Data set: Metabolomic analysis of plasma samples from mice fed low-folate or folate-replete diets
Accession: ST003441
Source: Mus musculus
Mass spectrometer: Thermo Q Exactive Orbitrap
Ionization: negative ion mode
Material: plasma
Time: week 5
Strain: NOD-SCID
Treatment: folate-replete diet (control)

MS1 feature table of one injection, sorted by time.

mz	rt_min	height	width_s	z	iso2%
305.070	12.06	7.8e4	11	2	-
308.073	12.06	6.6e4	13	-	-
220.937	12.06	5.7e4	51	-	-
297.918	12.06	3.1e4	48	-	-
655.113	12.06	3.0e4	11	-	-
614.153	12.08	8.3e4	12	1	25
633.131	12.08	6.1e4	11	-	-
335.903	12.08	5.5e4	72	-	-
328.926	12.08	5.3e4	50	-	-
222.916	12.08	4.9e4	43	-	-
94.984	12.08	4.4e4	35	-	-
94.984	12.08	3.6e4	25	-	-
162.961	12.10	1.3e5	51	-	-
140.979	12.10	5.6e4	54	-	-
174.963	12.10	3.6e4	52	-	-
206.951	12.10	3.5e4	52	-	-
661.120	12.10	2.9e4	11	-	-
380.863	12.10	2.6e4	25	-	-
194.941	12.12	1.1e5	52	-	-
134.974	12.12	7.8e4	56	-	-
246.931	12.12	2.9e4	45	-	-
188.940	12.14	7.7e4	41	-	-
180.959	12.14	5.9e4	42	-	-
250.948	12.14	4.1e4	48	-	-
138.988	12.14	2.9e4	16	-	-
288.950	12.16	2.8e5	11	-	-
210.973	12.16	1.2e5	11	-	-
366.928	12.16	9.2e4	11	1	-
298.914	12.16	8.9e4	56	-	-
287.954	12.16	7.5e4	11	-	-
289.950	12.16	3.9e4	8	-	-
321.066	12.16	3.4e4	19	-	-
244.906	12.16	3.1e4	39	-	-
340.932	12.18	9.1e4	10	-	-
358.881	12.18	6.4e4	39	-	-
262.954	12.18	5.1e4	10	-	-
209.977	12.18	3.3e4	11	-	-
312.012	12.18	3.0e4	48	-	-
365.932	12.18	3.0e4	7	-	-
348.917	12.18	2.7e4	12	-	-
139.007	12.20	2.1e5	30	-	-
336.900	12.20	1.9e5	68	-	-
406.904	12.20	9.0e4	30	1	-
373.040	12.20	6.1e4	7	-	-
396.867	12.20	5.5e4	23	-	-
270.940	12.20	5.4e4	12	-	-
554.126	12.20	4.7e4	11	-	-
247.058	12.22	5.2e4	7	-	-
216.919	12.24	1.0e5	7	-	-
236.912	12.24	8.8e4	6	-	-
426.881	12.24	7.3e4	5	-	-
238.902	12.24	6.5e4	6	-	-
224.907	12.24	6.1e4	7	-	-
274.897	12.24	6.0e4	5	-	-
200.987	12.24	4.0e4	12	-	-
286.004	12.24	3.9e4	6	-	-
258.894	12.24	3.5e4	6	-	-
192.911	12.24	3.0e4	6	-	-
174.909	12.24	2.8e4	8	-	-
330.893	12.26	2.2e5	8	1	-
238.892	12.26	2.1e5	7	-	-
158.935	12.26	1.9e5	7	-	-
260.874	12.26	1.3e5	6	-	-
356.890	12.26	9.6e4	8	-	-
374.900	12.26	6.9e4	7	-	-
296.923	12.26	6.9e4	6	-	-
336.870	12.26	6.6e4	19	-	-
449.025	12.26	6.4e4	5	-	-
120.938	12.26	3.6e4	19	-	-
96.955	12.26	3.1e4	9	-	-
218.945	12.28	2.2e5	16	-	-
253.915	12.28	1.9e5	7	-	-
254.912	12.28	1.8e5	9	-	-
358.842	12.28	8.0e4	7	-	-
278.912	12.28	7.2e4	16	-	-
254.866	12.28	4.5e4	7	-	-
217.949	12.28	4.4e4	22	-	-
170.083	12.28	3.5e4	75	-	-
374.816	12.28	2.5e4	5	-	-
132.868	12.30	1.7e5	16	-	-
194.918	12.30	1.3e5	7	-	-
176.934	12.30	1.2e5	12	-	-
136.940	12.30	7.9e4	7	-	-
427.998	12.30	7.5e4	14	-	-
232.875	12.30	6.0e4	15	-	-
547.947	12.30	5.7e4	12	-	-
592.733	12.30	5.4e4	12	-	-
96.986	12.30	5.4e4	9	-	-
320.884	12.30	4.8e4	13	-	-
136.863	12.30	4.8e4	19	-	-
185.893	12.30	4.2e4	7	-	-
172.971	12.30	3.2e4	31	-	-
96.966	12.30	3.1e4	8	-	-
195.927	12.32	2.9e5	11	-	-
308.049	12.32	1.9e5	18	-	-
175.937	12.32	1.2e5	11	-	-
576.760	12.32	1.1e5	12	-	-
472.783	12.32	1.1e5	12	-	-
294.888	12.32	1.1e5	12	-	-
450.791	12.32	1.0e5	11	-	-
